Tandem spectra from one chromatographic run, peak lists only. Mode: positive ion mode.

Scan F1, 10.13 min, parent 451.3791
{301.141, 0.02}; {413.266, 1.00}; {414.268, 0.18}; {431.287, 0.02}; {451.375, 0.27}

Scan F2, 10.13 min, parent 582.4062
{158.960, 0.07}; {169.843, 0.07}; {183.019, 0.06}; {189.025, 0.07}; {226.949, 0.05}; {261.146, 0.06}; {311.840, 0.05}; {355.086, 0.05}; {360.318, 0.07}; {376.892, 0.06}; {413.264, 0.04}; {444.910, 0.05}; {455.186, 0.06}; {460.368, 0.05}; {508.559, 0.06}; {522.586, 0.05}; {536.378, 0.08}; {539.323, 0.06}; {555.292, 0.06}; {571.908, 0.06}; {578.462, 0.06}; {579.281, 0.05}; {579.343, 0.07}; {579.421, 0.14}; {579.484, 0.15}; {579.966, 0.08}; {580.435, 0.07}; {582.403, 1.00}

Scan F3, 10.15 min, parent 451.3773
{129.991, 0.04}; {169.887, 0.05}; {189.020, 0.04}; {190.893, 0.04}; {201.005, 0.03}; {202.132, 0.05}; {301.140, 0.04}; {308.262, 0.05}; {331.204, 0.04}; {333.275, 0.04}; {370.823, 0.04}; {381.293, 0.04}; {413.189, 0.04}; {413.265, 1.00}; {414.274, 0.13}; {415.284, 0.05}; {419.378, 0.04}; {431.280, 0.04}; {436.420, 0.04}; {440.120, 0.05}; {451.379, 0.41}

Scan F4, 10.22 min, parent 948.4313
{116.068, 0.09}; {265.953, 0.09}; {271.139, 0.11}; {301.970, 0.09}; {328.127, 0.09}; {336.849, 0.12}; {362.932, 0.10}; {398.330, 0.09}; {413.258, 0.12}; {430.938, 0.10}; {514.320, 0.12}; {522.572, 0.09}; {524.606, 0.10}; {533.451, 0.09}; {555.292, 0.09}; {561.321, 0.09}; {580.272, 0.14}; {596.375, 0.09}; {676.858, 0.15}; {692.728, 0.09}; {778.281, 0.10}; {847.443, 0.11}; {849.335, 0.09}; {872.279, 0.12}; {881.295, 0.09}; {883.435, 0.11}; {898.437, 0.11}; {907.447, 0.09}; {916.393, 0.12}; {930.514, 0.11}; {931.415, 0.21}; {933.567, 0.13}; {944.483, 0.12}; {944.532, 0.11}; {946.592, 0.24}; {948.426, 1.00}

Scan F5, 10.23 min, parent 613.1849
{145.094, 0.07}; {161.089, 0.08}; {181.053, 0.05}; {226.949, 0.06}; {235.168, 0.05}; {324.301, 0.05}; {326.379, 0.06}; {363.103, 0.07}; {376.208, 0.06}; {388.305, 0.06}; {389.176, 0.07}; {432.194, 0.07}; {432.232, 0.06}; {490.232, 0.06}; {495.392, 0.06}; {497.365, 0.08}; {497.468, 0.06}; {500.366, 0.07}; {513.368, 0.06}; {534.252, 0.09}; {556.347, 0.06}; {576.396, 0.06}; {579.927, 0.06}; {582.408, 0.09}; {586.192, 0.18}; {587.182, 0.09}; {587.230, 0.06}; {597.192, 0.06}; {599.164, 0.06}; {604.764, 0.06}; {606.263, 0.06}; {606.738, 0.06}; {610.436, 0.06}; {610.645, 0.08}; {611.425, 0.18}; {613.180, 1.00}

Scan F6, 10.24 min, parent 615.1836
{158.989, 0.05}; {170.108, 0.05}; {226.953, 0.08}; {240.244, 0.05}; {256.223, 0.06}; {341.229, 0.05}; {418.202, 0.05}; {420.684, 0.06}; {433.244, 0.06}; {434.287, 0.06}; {436.342, 0.05}; {461.234, 0.10}; {478.242, 0.05}; {497.380, 0.05}; {504.274, 0.06}; {511.162, 0.05}; {512.098, 0.05}; {513.168, 0.06}; {515.246, 0.05}; {519.279, 0.06}; {525.134, 0.11}; {527.134, 0.11}; {533.249, 0.05}; {534.261, 0.12}; {549.458, 0.05}; {551.389, 0.05}; {582.400, 0.07}; {585.179, 0.10}; {587.184, 0.06}; {588.194, 0.11}; {611.924, 0.12}; {612.419, 0.07}; {612.921, 0.05}; {613.182, 0.92}; {613.337, 0.10}; {615.181, 1.00}

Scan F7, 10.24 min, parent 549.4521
{127.946, 0.10}; {154.074, 0.09}; {157.093, 0.08}; {242.925, 0.10}; {256.969, 0.12}; {279.074, 0.08}; {307.875, 0.08}; {335.263, 0.08}; {371.157, 0.08}; {379.935, 0.10}; {380.917, 0.10}; {413.261, 0.09}; {413.364, 0.09}; {415.281, 0.10}; {425.260, 0.08}; {432.990, 0.08}; {481.259, 0.09}; {545.372, 0.10}; {546.378, 0.07}; {546.480, 0.13}; {546.865, 0.08}; {547.475, 0.08}; {549.452, 1.00}

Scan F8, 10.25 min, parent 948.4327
{157.003, 0.08}; {209.124, 0.08}; {223.164, 0.08}; {242.132, 0.07}; {264.932, 0.07}; {336.925, 0.12}; {337.262, 0.07}; {339.191, 0.07}; {352.261, 0.07}; {441.299, 0.09}; {465.215, 0.07}; {482.277, 0.07}; {488.050, 0.09}; {503.059, 0.07}; {514.217, 0.07}; {522.592, 0.07}; {531.527, 0.08}; {553.536, 0.08}; {563.478, 0.07}; {576.846, 0.07}; {577.142, 0.07}; {577.348, 0.07}; {600.139, 0.08}; {683.331, 0.07}; {693.372, 0.07}; {717.389, 0.08}; {741.863, 0.09}; {749.314, 0.07}; {820.496, 0.07}; {848.328, 0.12}; {869.878, 0.07}; {887.410, 0.07}; {944.500, 0.08}; {946.550, 0.11}; {946.588, 0.14}; {948.427, 1.00}

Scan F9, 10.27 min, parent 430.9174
{95.088, 0.06}; {150.133, 0.08}; {154.064, 0.10}; {158.964, 0.05}; {163.106, 0.06}; {184.895, 0.06}; {193.207, 0.08}; {201.129, 0.08}; {226.952, 1.00}; {227.964, 0.06}; {228.952, 0.06}; {229.161, 0.07}; {240.901, 0.07}; {252.880, 0.07}; {260.063, 0.07}; {271.208, 0.06}; {287.151, 0.07}; {289.215, 0.06}; {299.189, 0.07}; {320.860, 0.12}; {327.953, 0.05}; {349.278, 0.08}; {353.150, 0.07}; {360.314, 0.05}; {362.918, 0.09}; {388.846, 0.06}; {428.293, 0.06}; {428.389, 0.08}; {429.239, 0.05}; {429.307, 0.15}; {429.379, 0.07}

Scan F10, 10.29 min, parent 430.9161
{107.083, 0.08}; {149.023, 0.08}; {158.965, 0.15}; {178.120, 0.06}; {218.991, 0.07}; {219.905, 0.07}; {226.951, 1.00}; {227.946, 0.06}; {242.113, 0.07}; {252.878, 0.09}; {283.085, 0.08}; {285.222, 0.07}; {289.214, 0.07}; {294.946, 0.07}; {295.124, 0.08}; {296.897, 0.08}; {296.956, 0.07}; {311.292, 0.15}; {313.300, 0.06}; {320.857, 0.06}; {346.791, 0.06}; {352.361, 0.06}; {357.095, 0.07}; {362.929, 0.09}; {363.210, 0.07}; {365.101, 0.08}; {374.916, 0.07}; {415.252, 0.12}; {428.225, 0.08}; {428.284, 0.06}; {428.378, 0.10}; {428.726, 0.06}; {429.161, 0.06}; {429.243, 0.21}; {429.274, 0.11}; {429.316, 0.23}

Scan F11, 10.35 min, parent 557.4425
{141.103, 0.09}; {149.097, 0.10}; {203.905, 0.09}; {236.926, 0.12}; {271.896, 0.08}; {282.100, 0.09}; {285.224, 0.09}; {354.894, 0.08}; {397.396, 0.08}; {421.867, 0.09}; {495.475, 0.10}; {505.161, 0.09}; {525.427, 0.10}; {526.326, 0.10}; {554.374, 0.08}; {554.537, 0.10}; {554.862, 0.16}; {555.382, 0.08}; {555.419, 0.06}; {555.478, 0.10}; {555.872, 0.10}; {557.436, 1.00}

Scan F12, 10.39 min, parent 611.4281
{135.005, 0.08}; {157.098, 0.09}; {158.966, 0.09}; {179.010, 0.09}; {226.957, 0.09}; {235.021, 0.09}; {242.928, 0.08}; {243.135, 0.09}; {285.141, 0.08}; {294.949, 0.11}; {313.183, 0.12}; {323.187, 0.09}; {324.322, 0.08}; {331.149, 0.09}; {336.100, 0.08}; {343.230, 0.08}; {385.169, 0.08}; {388.851, 0.08}; {430.929, 0.08}; {431.921, 0.09}; {461.431, 0.08}; {478.202, 0.08}; {497.338, 0.08}; {540.402, 0.10}; {573.603, 0.12}; {576.409, 0.08}; {578.360, 0.10}; {595.787, 0.11}; {602.817, 0.08}; {608.394, 0.09}; {608.960, 0.10}; {609.240, 0.08}; {609.316, 0.12}; {609.376, 0.08}; {609.409, 0.17}; {611.424, 1.00}

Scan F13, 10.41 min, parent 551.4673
{142.940, 0.07}; {171.119, 0.09}; {172.857, 0.09}; {174.047, 0.08}; {186.101, 0.08}; {247.309, 0.08}; {278.911, 0.07}; {282.318, 0.07}; {301.801, 0.08}; {343.227, 0.09}; {394.913, 0.07}; {397.159, 0.09}; {413.263, 0.06}; {462.401, 0.08}; {481.289, 0.07}; {487.385, 0.09}; {491.577, 0.08}; {506.900, 0.08}; {507.362, 0.09}; {511.279, 0.07}; {512.431, 0.07}; {516.484, 0.08}; {546.031, 0.08}; {548.345, 0.07}; {548.387, 0.11}; {548.485, 0.08}; {549.292, 0.13}; {549.369, 0.10}; {549.454, 0.25}; {551.462, 1.00}

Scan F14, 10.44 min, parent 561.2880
{167.162, 0.26}; {168.999, 0.22}; {173.077, 0.49}; {207.137, 0.28}; {226.955, 0.27}; {283.111, 0.36}; {299.144, 0.23}; {357.151, 0.28}; {362.921, 0.35}; {395.697, 0.28}; {405.203, 0.40}; {424.878, 0.25}; {447.216, 0.82}; {448.221, 0.24}; {473.276, 0.23}; {474.235, 0.46}; {489.273, 0.30}; {492.721, 0.26}; {503.231, 0.24}; {505.273, 0.41}; {506.250, 0.24}; {507.269, 0.27}; {511.328, 0.26}; {532.239, 0.25}; {532.775, 0.23}; {533.249, 0.40}; {533.288, 0.32}; {534.258, 0.38}; {535.262, 0.81}; {536.270, 0.42}; {536.317, 0.25}; {558.502, 0.24}; {559.290, 0.24}; {559.382, 0.31}; {559.510, 0.33}; {561.284, 1.00}

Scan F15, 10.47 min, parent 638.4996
{158.966, 0.08}; {164.923, 0.07}; {226.880, 0.12}; {226.950, 0.28}; {227.162, 0.08}; {239.180, 0.08}; {249.154, 0.08}; {262.108, 0.09}; {265.969, 0.08}; {272.192, 0.08}; {283.257, 0.18}; {294.956, 0.08}; {352.247, 0.11}; {362.928, 0.21}; {370.260, 0.09}; {400.808, 0.09}; {402.802, 0.08}; {403.862, 0.10}; {430.912, 0.07}; {435.718, 0.09}; {441.256, 0.08}; {444.196, 0.08}; {450.223, 0.10}; {489.206, 0.09}; {498.899, 0.09}; {537.274, 0.09}; {553.319, 0.08}; {567.454, 0.09}; {571.427, 0.08}; {614.059, 0.10}; {631.446, 0.08}; {635.313, 0.09}; {635.403, 0.10}; {636.342, 0.16}; {636.888, 0.09}; {638.492, 1.00}

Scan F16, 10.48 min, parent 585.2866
{107.085, 0.03}; {136.113, 0.05}; {158.962, 0.03}; {160.968, 0.03}; {162.073, 0.03}; {165.143, 0.03}; {173.169, 0.03}; {231.127, 0.03}; {242.928, 0.03}; {288.156, 0.04}; {312.941, 0.03}; {332.923, 0.04}; {337.240, 0.03}; {357.313, 0.03}; {362.959, 0.04}; {377.278, 0.03}; {389.184, 0.04}; {399.212, 0.04}; {401.334, 0.03}; {403.318, 0.03}; {430.912, 0.03}; {435.195, 0.03}; {444.456, 0.03}; {450.827, 0.03}; {459.096, 0.03}; {526.290, 0.03}; {538.209, 0.03}; {539.350, 0.03}; {540.234, 0.03}; {580.272, 0.03}; {582.401, 0.10}; {582.902, 0.03}; {583.264, 0.03}; {583.358, 0.04}; {583.390, 0.06}; {585.282, 1.00}

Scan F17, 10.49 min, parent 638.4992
{158.962, 0.23}; {214.115, 0.04}; {216.917, 0.04}; {226.950, 0.15}; {237.135, 0.05}; {255.144, 0.06}; {261.152, 0.04}; {294.942, 0.05}; {357.147, 0.04}; {362.924, 0.08}; {370.254, 0.06}; {430.908, 0.06}; {431.317, 0.05}; {434.942, 0.06}; {442.876, 0.05}; {460.261, 0.05}; {466.683, 0.05}; {472.272, 0.04}; {491.237, 0.06}; {498.884, 0.05}; {515.358, 0.05}; {536.134, 0.05}; {542.257, 0.05}; {549.282, 0.05}; {561.282, 0.13}; {562.286, 0.11}; {563.292, 0.06}; {564.315, 0.05}; {569.317, 0.04}; {606.894, 0.05}; {618.273, 0.04}; {619.728, 0.04}; {635.319, 0.19}; {635.406, 0.05}; {636.326, 0.13}; {638.496, 1.00}

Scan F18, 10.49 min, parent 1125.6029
{226.952, 0.02}; {562.294, 0.12}; {563.301, 1.00}; {564.305, 0.31}; {565.304, 0.08}; {566.311, 0.03}

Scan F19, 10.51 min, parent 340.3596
{131.126, 0.04}; {184.889, 0.05}; {198.221, 0.04}; {201.855, 0.04}; {240.234, 0.04}; {252.200, 0.04}; {255.214, 0.04}; {270.336, 0.04}; {272.944, 0.05}; {286.069, 0.06}; {298.167, 0.04}; {298.312, 0.04}; {301.217, 0.04}; {338.338, 0.08}; {340.358, 1.00}

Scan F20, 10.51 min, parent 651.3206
{158.960, 0.10}; {226.950, 0.09}; {242.928, 0.09}; {263.130, 0.10}; {320.862, 0.15}; {327.214, 0.09}; {343.131, 0.11}; {344.238, 0.12}; {362.917, 0.09}; {378.164, 0.10}; {435.224, 0.13}; {451.262, 0.09}; {477.227, 0.14}; {478.244, 0.09}; {489.257, 0.12}; {504.251, 0.14}; {520.286, 0.12}; {549.258, 0.09}; {554.429, 0.09}; {560.284, 0.12}; {564.269, 0.09}; {564.508, 0.09}; {565.254, 0.09}; {577.935, 0.10}; {578.285, 0.32}; {579.293, 0.13}; {585.281, 0.49}; {586.291, 0.13}; {616.745, 0.09}; {621.384, 0.09}; {633.306, 0.15}; {637.315, 0.10}; {647.433, 0.14}; {648.439, 0.20}; {649.451, 0.23}; {651.319, 1.00}

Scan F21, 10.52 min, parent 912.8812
{135.086, 0.08}; {226.953, 0.17}; {238.098, 0.06}; {304.917, 0.06}; {322.097, 0.08}; {362.864, 0.07}; {370.168, 0.07}; {429.233, 0.08}; {432.923, 0.06}; {439.152, 0.06}; {493.343, 0.07}; {494.347, 0.07}; {494.557, 0.07}; {495.578, 0.07}; {509.345, 0.09}; {522.595, 1.00}; {523.599, 0.53}; {524.602, 0.10}; {546.366, 0.07}; {555.231, 0.11}; {572.230, 0.07}; {581.212, 0.11}; {582.226, 0.07}; {613.253, 0.07}; {628.324, 0.07}; {631.254, 0.18}; {632.256, 0.16}; {698.268, 0.07}; {779.352, 0.07}; {863.449, 0.07}; {870.734, 0.07}; {884.938, 0.07}; {909.577, 0.21}; {909.663, 0.10}; {910.553, 0.12}; {910.658, 0.18}

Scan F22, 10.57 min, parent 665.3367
{158.961, 0.11}; {161.106, 0.09}; {216.920, 0.10}; {217.192, 0.10}; {226.951, 0.30}; {236.045, 0.10}; {277.175, 0.09}; {294.881, 0.09}; {328.230, 0.11}; {362.926, 0.16}; {383.157, 0.12}; {387.164, 0.10}; {430.850, 0.11}; {453.226, 0.09}; {456.826, 0.10}; {459.219, 0.16}; {465.209, 0.09}; {473.233, 0.11}; {474.246, 0.09}; {495.277, 0.14}; {503.231, 0.14}; {517.253, 0.09}; {532.249, 0.09}; {549.285, 0.19}; {559.228, 0.16}; {559.270, 0.45}; {560.271, 0.30}; {561.285, 0.19}; {577.274, 0.20}; {579.275, 0.16}; {586.265, 0.09}; {587.260, 0.44}; {591.297, 0.10}; {619.286, 0.29}; {663.401, 0.20}; {665.333, 1.00}

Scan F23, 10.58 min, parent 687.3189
{226.950, 0.03}; {269.215, 0.02}; {339.311, 0.02}; {417.891, 0.02}; {509.189, 0.04}; {521.198, 0.02}; {527.206, 0.10}; {528.205, 0.04}; {541.216, 0.02}; {542.228, 0.06}; {543.227, 0.04}; {555.221, 0.03}; {557.249, 0.02}; {560.273, 0.02}; {581.242, 0.03}; {582.239, 0.02}; {596.287, 0.02}; {600.252, 0.02}; {607.360, 0.02}; {609.249, 0.02}; {618.888, 0.02}; {628.288, 0.02}; {641.189, 0.02}; {641.268, 0.06}; {642.281, 0.13}; {643.282, 0.09}; {644.291, 0.02}; {668.323, 0.02}; {670.469, 0.03}; {677.504, 0.02}; {680.631, 0.02}; {683.434, 0.03}; {684.442, 0.05}; {684.591, 0.02}; {685.433, 0.12}; {687.312, 1.00}

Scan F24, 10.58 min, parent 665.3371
{122.096, 0.10}; {216.275, 0.11}; {226.951, 0.13}; {250.155, 0.11}; {271.083, 0.11}; {273.075, 0.10}; {283.268, 0.13}; {309.279, 0.10}; {352.207, 0.10}; {352.846, 0.11}; {371.152, 0.10}; {377.803, 0.10}; {423.250, 0.10}; {430.931, 0.10}; {457.268, 0.10}; {485.233, 0.15}; {486.201, 0.14}; {487.203, 0.16}; {503.133, 0.11}; {519.237, 0.11}; {540.760, 0.13}; {549.279, 0.21}; {551.167, 0.10}; {559.267, 0.59}; {560.273, 0.18}; {561.282, 0.18}; {587.266, 0.18}; {588.266, 0.17}; {590.426, 0.12}; {597.969, 0.10}; {619.288, 0.23}; {620.302, 0.13}; {643.307, 0.10}; {658.361, 0.13}; {662.457, 0.10}; {665.332, 1.00}

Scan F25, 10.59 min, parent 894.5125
{158.965, 0.09}; {196.097, 0.05}; {218.158, 0.05}; {231.235, 0.05}; {233.151, 0.05}; {299.154, 0.05}; {335.145, 0.05}; {358.231, 0.05}; {362.934, 0.05}; {430.913, 0.06}; {480.545, 0.10}; {488.836, 0.07}; {527.830, 0.05}; {561.376, 0.05}; {566.897, 0.06}; {631.260, 0.05}; {634.524, 0.05}; {639.261, 0.07}; {651.359, 0.12}; {753.403, 0.05}; {756.914, 0.05}; {760.290, 0.05}; {789.448, 0.10}; {790.437, 0.08}; {791.409, 0.07}; {807.452, 0.17}; {808.448, 0.12}; {809.437, 0.06}; {810.440, 0.07}; {811.454, 0.07}; {848.481, 0.06}; {875.498, 0.06}; {885.044, 0.05}; {892.503, 1.00}; {892.662, 0.07}; {894.506, 0.47}

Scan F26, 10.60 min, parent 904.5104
{177.114, 0.03}; {219.097, 0.03}; {226.951, 0.16}; {294.944, 0.05}; {321.138, 0.03}; {339.161, 0.03}; {343.232, 0.03}; {362.926, 0.06}; {385.244, 0.03}; {427.206, 0.03}; {453.213, 0.03}; {466.542, 0.04}; {498.903, 0.05}; {498.960, 0.04}; {503.241, 0.03}; {522.594, 0.03}; {538.255, 0.03}; {591.268, 0.04}; {632.261, 0.06}; {634.891, 0.03}; {676.438, 0.03}; {702.864, 0.05}; {747.450, 0.03}; {749.428, 0.03}; {770.850, 0.05}; {771.463, 0.04}; {789.434, 0.04}; {807.452, 0.03}; {825.592, 0.03}; {861.494, 0.04}; {862.473, 0.03}; {886.481, 0.04}; {887.496, 0.03}; {888.492, 0.04}; {902.148, 0.04}; {904.506, 1.00}

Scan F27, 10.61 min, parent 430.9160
{158.962, 0.15}; {184.889, 0.10}; {226.952, 1.00}; {227.947, 0.12}; {228.956, 0.05}; {252.876, 0.06}; {265.960, 0.05}; {319.267, 0.05}; {320.858, 0.11}; {325.226, 0.05}; {331.294, 0.06}; {351.125, 0.05}; {361.198, 0.05}; {362.923, 0.07}; {391.212, 0.05}; {428.318, 0.08}; {428.371, 0.12}; {428.426, 0.04}; {429.167, 0.04}; {429.299, 0.10}; {429.366, 0.05}

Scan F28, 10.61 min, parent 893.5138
{142.944, 0.15}; {158.042, 0.14}; {158.964, 0.16}; {200.951, 0.17}; {226.951, 0.43}; {252.867, 0.17}; {295.246, 0.14}; {352.801, 0.18}; {413.268, 0.23}; {438.501, 0.14}; {465.132, 0.18}; {508.589, 0.16}; {534.352, 0.15}; {536.401, 0.14}; {550.252, 0.21}; {551.250, 0.14}; {551.453, 0.14}; {559.252, 0.14}; {592.257, 0.24}; {608.322, 0.14}; {610.259, 0.19}; {611.311, 0.15}; {623.405, 0.15}; {690.433, 0.14}; {710.485, 0.15}; {789.445, 0.15}; {790.451, 0.19}; {792.445, 0.19}; {803.786, 0.15}; {807.456, 0.47}; {808.446, 0.23}; {888.573, 0.15}; {889.573, 0.26}; {890.503, 0.18}; {890.568, 0.19}; {893.506, 1.00}

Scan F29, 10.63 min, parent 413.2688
{109.052, 0.03}; {159.115, 0.02}; {160.075, 0.02}; {174.936, 0.02}; {179.157, 0.02}; {189.009, 0.02}; {201.095, 0.02}; {201.124, 0.02}; {220.924, 0.03}; {226.952, 0.03}; {232.745, 0.02}; {278.908, 0.03}; {300.999, 0.02}; {301.138, 0.10}; {301.223, 0.02}; {313.089, 0.02}; {315.152, 0.03}; {332.763, 0.02}; {342.383, 0.03}; {344.122, 0.02}; {359.691, 0.02}; {365.025, 0.02}; {366.368, 0.03}; {367.134, 0.02}; {371.164, 0.05}; {372.158, 0.02}; {377.386, 0.03}; {393.128, 0.02}; {396.421, 0.03}; {398.461, 0.02}; {410.032, 0.03}; {411.157, 0.02}; {411.283, 0.03}; {411.337, 0.04}; {411.491, 0.03}; {413.265, 1.00}

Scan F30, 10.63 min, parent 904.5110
{142.041, 0.04}; {158.968, 0.05}; {195.168, 0.05}; {226.951, 0.24}; {264.055, 0.04}; {269.777, 0.04}; {281.099, 0.04}; {295.130, 0.05}; {362.927, 0.06}; {426.956, 0.05}; {486.248, 0.04}; {514.315, 0.05}; {515.431, 0.05}; {543.263, 0.05}; {548.466, 0.05}; {555.236, 0.05}; {563.364, 0.04}; {566.889, 0.05}; {591.360, 0.05}; {613.231, 0.08}; {631.242, 0.08}; {651.273, 0.05}; {653.286, 0.04}; {667.277, 0.07}; {702.864, 0.06}; {718.470, 0.04}; {748.417, 0.04}; {770.851, 0.07}; {798.503, 0.05}; {801.897, 0.05}; {832.332, 0.05}; {860.485, 0.05}; {871.480, 0.05}; {886.496, 0.08}; {887.521, 0.04}; {904.506, 1.00}

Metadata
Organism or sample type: Cyanobacteria
Mass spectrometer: maXis
Preparation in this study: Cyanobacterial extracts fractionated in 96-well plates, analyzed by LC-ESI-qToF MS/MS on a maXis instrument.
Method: LC-ESI-qToF MS/MS, maXis
Project: Cyanobacteria
